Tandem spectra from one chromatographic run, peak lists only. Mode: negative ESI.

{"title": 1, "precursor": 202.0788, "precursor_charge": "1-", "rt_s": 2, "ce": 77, "mzs": [47.6773,134.9818,80.5753,51.5664,55.4039,132.0250,58.2997,145.1071,102.5650,66.7851,85.3277,46.7765,46.3571], "intensities": [100.0,87.7,87.2,86.1,85.5,83.6,79.5,78.2,75.8,74.1,72.9,72.0,70.5]}

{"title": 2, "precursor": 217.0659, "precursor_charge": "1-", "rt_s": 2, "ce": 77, "mzs": [217.0659,67.6353,56.6648,70.8417,132.2985,157.7869,65.4802,52.2237,59.3564,59.4316], "intensities": [100.0,7.4,6.9,6.4,6.0,5.9,5.7,5.5,5.5,5.1]}

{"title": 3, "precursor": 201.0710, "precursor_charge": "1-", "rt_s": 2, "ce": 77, "mzs": [142.1417,45.6774,100.4020,154.8477,64.1009,78.8337,113.5467,51.6524,52.6631], "intensities": [100.0,99.7,96.1,92.6,92.1,90.9,88.4,86.2,85.4]}

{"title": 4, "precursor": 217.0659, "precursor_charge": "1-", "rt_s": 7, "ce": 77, "mzs": [217.0659,82.5090,136.3796,64.3473,132.7652,136.7626,138.4251,49.0325,157.1819,53.5758], "intensities": [100.0,7.3,6.3,6.3,6.3,5.9,5.8,5.8,5.8,5.5]}

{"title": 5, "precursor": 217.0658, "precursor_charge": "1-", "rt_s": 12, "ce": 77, "mzs": [217.0658,131.5653,181.4326,167.2237,140.7468,105.5545,54.0218,171.5621,49.0900], "intensities": [100.0,7.2,6.6,6.1,6.1,5.9,5.8,5.7,5.6]}

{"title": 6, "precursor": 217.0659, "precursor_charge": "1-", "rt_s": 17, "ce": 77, "mzs": [217.0658,119.0627,164.1508,49.9940,80.0569,62.8902], "intensities": [100.0,5.3,5.2,5.1,5.1,4.9]}

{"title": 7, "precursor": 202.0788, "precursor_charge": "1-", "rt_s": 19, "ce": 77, "mzs": [110.1135,77.0475,173.1493,94.0423,64.0788], "intensities": [100.0,90.2,89.9,82.8,82.5]}

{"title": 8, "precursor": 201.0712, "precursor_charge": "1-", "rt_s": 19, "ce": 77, "mzs": [92.5601,84.4949,135.6479,52.1965,119.8852,56.5229,56.2980,107.2242,52.6742,113.4597], "intensities": [100.0,98.2,93.2,93.1,92.8,91.5,90.8,88.1,84.7,80.6]}

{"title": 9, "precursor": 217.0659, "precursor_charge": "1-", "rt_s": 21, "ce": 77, "mzs": [217.0660,57.2313,103.6882,143.2404,94.0133,88.7595,49.9437], "intensities": [100.0,9.2,8.5,8.0,7.7,7.4,6.8]}

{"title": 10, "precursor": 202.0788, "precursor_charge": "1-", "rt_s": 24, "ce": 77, "mzs": [175.2150,111.0007,50.9985,58.1802,48.3972,94.3400,82.1589], "intensities": [100.0,98.2,97.4,97.1,88.8,87.7,83.3]}

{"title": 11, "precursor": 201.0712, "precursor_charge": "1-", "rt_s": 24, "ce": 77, "mzs": [53.1669,113.5436,194.5221,62.8626,175.7702,48.7748,119.8414], "intensities": [100.0,96.4,95.4,93.0,90.4,90.0,85.4]}

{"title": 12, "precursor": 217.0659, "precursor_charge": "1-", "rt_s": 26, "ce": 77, "mzs": [217.0660,51.0054,74.0411,69.1013,99.1047,80.0229], "intensities": [100.0,7.7,7.5,7.5,7.2,7.0]}

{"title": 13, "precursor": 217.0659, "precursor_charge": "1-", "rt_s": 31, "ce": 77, "mzs": [217.0658,79.1148,152.1650,59.9611,49.9532], "intensities": [100.0,6.2,5.9,5.6,5.2]}

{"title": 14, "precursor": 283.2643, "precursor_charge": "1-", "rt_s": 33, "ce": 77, "mzs": [283.2643,79.9573], "intensities": [100.0,0.8]}

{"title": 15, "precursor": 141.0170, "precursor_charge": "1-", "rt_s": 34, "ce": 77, "mzs": [59.0139], "intensities": [100.0]}

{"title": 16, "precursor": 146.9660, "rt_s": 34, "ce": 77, "mzs": [61.9884], "intensities": [100.0]}

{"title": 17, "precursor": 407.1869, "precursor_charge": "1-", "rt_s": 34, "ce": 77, "mzs": [325.1847,79.9574,119.0504,183.0123], "intensities": [100.0,19.9,8.6,5.3]}

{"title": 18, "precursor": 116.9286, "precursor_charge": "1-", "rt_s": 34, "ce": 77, "mzs": [116.9287,99.9259,100.9261], "intensities": [100.0,33.0,1.4]}

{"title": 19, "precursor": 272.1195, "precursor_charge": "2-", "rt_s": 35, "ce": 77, "mzs": [96.9602,79.9574,272.1195,152.9864,391.2522,95.9524], "intensities": [100.0,28.4,27.2,19.3,11.5,7.2]}

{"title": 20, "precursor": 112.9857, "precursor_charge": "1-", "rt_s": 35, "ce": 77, "mzs": [68.9958,41.0033,112.9881,84.9932,112.9864], "intensities": [100.0,31.0,11.8,9.5,9.1]}

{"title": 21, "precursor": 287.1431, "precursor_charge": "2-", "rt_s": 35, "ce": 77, "mzs": [96.9601,287.1430,79.9574,477.3255], "intensities": [100.0,47.5,24.3,15.0]}

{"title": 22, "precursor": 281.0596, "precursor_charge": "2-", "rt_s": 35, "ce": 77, "mzs": [96.9602,281.0597,79.9574,241.0811,464.3138,98.9560,482.1616], "intensities": [100.0,57.5,44.4,10.0,9.9,9.6,5.9]}

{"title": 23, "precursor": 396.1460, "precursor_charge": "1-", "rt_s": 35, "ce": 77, "mzs": [311.1690,79.9574,61.9884,119.0503,183.0123], "intensities": [100.0,19.9,14.6,8.3,4.7]}

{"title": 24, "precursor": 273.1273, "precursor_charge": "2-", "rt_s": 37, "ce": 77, "mzs": [96.9602,273.1274,79.9574,449.2943], "intensities": [100.0,53.9,22.5,16.3]}

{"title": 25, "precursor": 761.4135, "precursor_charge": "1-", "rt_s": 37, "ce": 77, "mzs": [508.2826,510.2894,232.1343,509.2863,511.2914,233.1381,258.8065,713.6101,229.2052,360.8292,493.4413], "intensities": [100.0,76.6,72.2,60.0,53.6,33.6,19.9,19.1,16.9,16.9,16.1]}

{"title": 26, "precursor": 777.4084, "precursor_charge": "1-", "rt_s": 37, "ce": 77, "mzs": [524.2775,526.2837,525.2803,527.2872,698.9598,233.1382,146.9664,96.9604,569.2437,663.5065,413.8419,714.3997,567.6908,205.1428,120.8997], "intensities": [100.0,69.7,68.2,62.8,18.9,14.9,13.6,13.2,12.4,12.0,11.7,11.0,10.6,10.2,9.5]}

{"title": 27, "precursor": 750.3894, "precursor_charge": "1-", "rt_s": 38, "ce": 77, "mzs": [374.2445,375.2477,524.2768,232.1343], "intensities": [100.0,81.9,43.0,4.2]}

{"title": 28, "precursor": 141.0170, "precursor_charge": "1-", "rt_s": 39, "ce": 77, "mzs": [59.0139], "intensities": [100.0]}

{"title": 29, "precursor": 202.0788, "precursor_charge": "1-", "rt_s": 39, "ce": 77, "mzs": [123.0454,54.0124,57.8678,64.3395,124.7535,50.6606,51.5908,49.4751,47.0605,45.7224,162.3019,50.7746], "intensities": [100.0,52.5,49.6,48.0,46.8,46.6,45.9,45.6,44.5,42.0,41.4,40.5]}

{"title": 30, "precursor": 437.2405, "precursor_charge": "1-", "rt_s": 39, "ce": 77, "mzs": [61.9884], "intensities": [100.0]}

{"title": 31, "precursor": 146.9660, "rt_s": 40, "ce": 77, "mzs": [61.9884], "intensities": [100.0]}

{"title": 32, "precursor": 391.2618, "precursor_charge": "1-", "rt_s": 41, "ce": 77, "mzs": [61.9883,227.1079,59.0139,146.9661,291.1905,79.9575,80.9653,119.9470,227.2019,96.9602,106.8994,152.8371,290.1876,199.7806,228.1114,74.0658], "intensities": [100.0,56.5,44.2,34.9,9.3,8.8,7.7,5.4,5.4,5.3,5.0,4.9,4.8,4.3,4.3,4.1]}

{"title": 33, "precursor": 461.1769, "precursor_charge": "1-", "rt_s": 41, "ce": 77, "mzs": [59.0139,61.9883,371.1448,195.1395,401.1559], "intensities": [100.0,23.8,8.1,7.0,5.2]}

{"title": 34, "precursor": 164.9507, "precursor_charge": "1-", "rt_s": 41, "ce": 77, "mzs": [149.0096,74.9908,93.0014,75.9622,59.9673,91.0221,79.9574], "intensities": [100.0,28.3,8.5,8.2,5.4,4.9,4.1]}

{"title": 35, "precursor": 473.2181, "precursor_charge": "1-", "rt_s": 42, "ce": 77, "mzs": [59.0139], "intensities": [100.0]}

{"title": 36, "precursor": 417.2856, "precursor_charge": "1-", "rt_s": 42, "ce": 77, "mzs": [59.0139,61.9884,146.9661,79.9575,80.9652,82.9243,195.1389,248.1993,203.2546,386.6512], "intensities": [100.0,84.8,26.6,11.8,6.2,5.4,5.1,4.5,4.4,4.1]}

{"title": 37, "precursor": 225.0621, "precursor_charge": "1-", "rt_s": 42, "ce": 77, "mzs": [208.9765,59.0139,74.9908,152.9682,75.9623,76.9701,59.9673,165.0412,93.0015,61.9884], "intensities": [100.0,52.8,20.2,15.9,15.8,13.3,8.3,6.7,5.8,5.5]}

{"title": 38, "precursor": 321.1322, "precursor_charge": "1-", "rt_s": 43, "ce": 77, "mzs": [78.9591,209.0949,80.9652], "intensities": [100.0,11.8,4.3]}

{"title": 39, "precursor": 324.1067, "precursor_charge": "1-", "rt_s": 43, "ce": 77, "mzs": [59.0139,79.9574,80.9653,228.2051,62.9641,61.9884,227.2020,264.0905,60.0171,242.2213,78.9592,153.9819,241.2186], "intensities": [100.0,22.7,21.3,19.3,16.0,12.8,8.5,7.9,7.8,7.2,6.2,5.6,4.4]}

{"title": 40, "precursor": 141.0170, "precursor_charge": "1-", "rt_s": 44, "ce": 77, "mzs": [59.0139], "intensities": [100.0]}

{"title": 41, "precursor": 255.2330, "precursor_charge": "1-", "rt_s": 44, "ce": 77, "mzs": [255.2331,255.1988], "intensities": [100.0,0.7]}

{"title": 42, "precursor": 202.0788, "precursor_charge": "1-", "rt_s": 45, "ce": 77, "mzs": [158.9774,59.0139,121.0299,61.9884,166.8359,123.1600], "intensities": [100.0,65.3,20.2,18.9,10.6,10.3]}

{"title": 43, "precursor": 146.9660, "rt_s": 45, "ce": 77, "mzs": [61.9884], "intensities": [100.0]}

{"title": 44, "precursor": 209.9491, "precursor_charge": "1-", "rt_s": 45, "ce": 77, "mzs": [61.9884,209.9491], "intensities": [100.0,29.4]}

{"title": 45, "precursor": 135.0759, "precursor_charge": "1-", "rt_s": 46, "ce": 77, "mzs": [135.0760,106.0776,89.0429,109.9421,61.9884], "intensities": [100.0,3.4,1.9,1.4,0.8]}

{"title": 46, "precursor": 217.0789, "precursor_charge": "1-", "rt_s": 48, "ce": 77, "mzs": [135.0759,59.0139,80.9652,79.9574,174.9925], "intensities": [100.0,24.3,9.6,6.5,6.2]}

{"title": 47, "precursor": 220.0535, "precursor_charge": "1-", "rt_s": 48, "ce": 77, "mzs": [61.9884,135.0760,101.9809], "intensities": [100.0,19.1,6.9]}

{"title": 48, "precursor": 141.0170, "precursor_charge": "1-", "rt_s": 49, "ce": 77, "mzs": [59.0139], "intensities": [100.0]}

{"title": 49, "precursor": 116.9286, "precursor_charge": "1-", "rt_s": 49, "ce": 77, "mzs": [116.9287,99.9258,59.0139], "intensities": [100.0,31.3,1.6]}

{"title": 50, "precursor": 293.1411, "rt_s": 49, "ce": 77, "mzs": [135.0759,221.1548,236.1055,220.1470,175.0684], "intensities": [100.0,35.6,29.8,18.2,6.4]}

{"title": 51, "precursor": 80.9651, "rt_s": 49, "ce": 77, "mzs": [80.9652,49.5522,49.2011], "intensities": [100.0,1.1,1.1]}

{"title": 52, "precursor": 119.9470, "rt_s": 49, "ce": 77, "mzs": [79.9574,61.9884], "intensities": [100.0,38.8]}

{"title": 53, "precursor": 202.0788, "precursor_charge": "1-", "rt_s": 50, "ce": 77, "mzs": [158.9775,59.0140,121.0298,135.0760], "intensities": [100.0,8.3,7.4,4.9]}

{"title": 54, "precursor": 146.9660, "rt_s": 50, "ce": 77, "mzs": [61.9884], "intensities": [100.0]}

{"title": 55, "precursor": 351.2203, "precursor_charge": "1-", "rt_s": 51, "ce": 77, "mzs": [255.2331,135.0760,193.0346,61.9884], "intensities": [100.0,31.5,10.5,8.2]}

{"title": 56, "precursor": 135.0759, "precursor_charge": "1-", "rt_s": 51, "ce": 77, "mzs": [135.0760,106.0778,89.0429,52.9821,77.0661,44.0399,115.0314], "intensities": [100.0,3.5,2.6,0.7,0.7,0.7,0.6]}

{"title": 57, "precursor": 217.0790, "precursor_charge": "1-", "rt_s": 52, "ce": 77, "mzs": [135.0759,59.0139], "intensities": [100.0,8.8]}

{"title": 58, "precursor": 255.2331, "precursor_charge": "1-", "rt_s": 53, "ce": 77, "mzs": [255.2330,255.1976,255.2676], "intensities": [100.0,0.7,0.6]}

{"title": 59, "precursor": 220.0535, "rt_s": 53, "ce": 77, "mzs": [61.9884,135.0760,101.9809], "intensities": [100.0,18.9,7.2]}

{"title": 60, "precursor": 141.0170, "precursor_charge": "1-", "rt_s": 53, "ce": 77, "mzs": [59.0139], "intensities": [100.0]}

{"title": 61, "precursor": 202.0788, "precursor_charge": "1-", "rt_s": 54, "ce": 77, "mzs": [158.9775,59.0138,135.0762,117.9291,80.9653,137.9409], "intensities": [100.0,11.4,7.0,6.7,5.6,4.2]}

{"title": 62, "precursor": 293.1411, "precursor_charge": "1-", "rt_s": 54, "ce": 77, "mzs": [135.0760,175.0684,221.1549], "intensities": [100.0,6.1,4.8]}

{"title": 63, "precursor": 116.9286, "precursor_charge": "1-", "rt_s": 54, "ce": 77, "mzs": [116.9287,99.9259], "intensities": [100.0,30.0]}

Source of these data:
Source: Mus musculus
Acquired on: Thermo orbitrap exploris 240
Treatment: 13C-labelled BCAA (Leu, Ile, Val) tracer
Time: 6 h
Genotype: control (empty vector)
Material: differentiated brown adipocytes
Run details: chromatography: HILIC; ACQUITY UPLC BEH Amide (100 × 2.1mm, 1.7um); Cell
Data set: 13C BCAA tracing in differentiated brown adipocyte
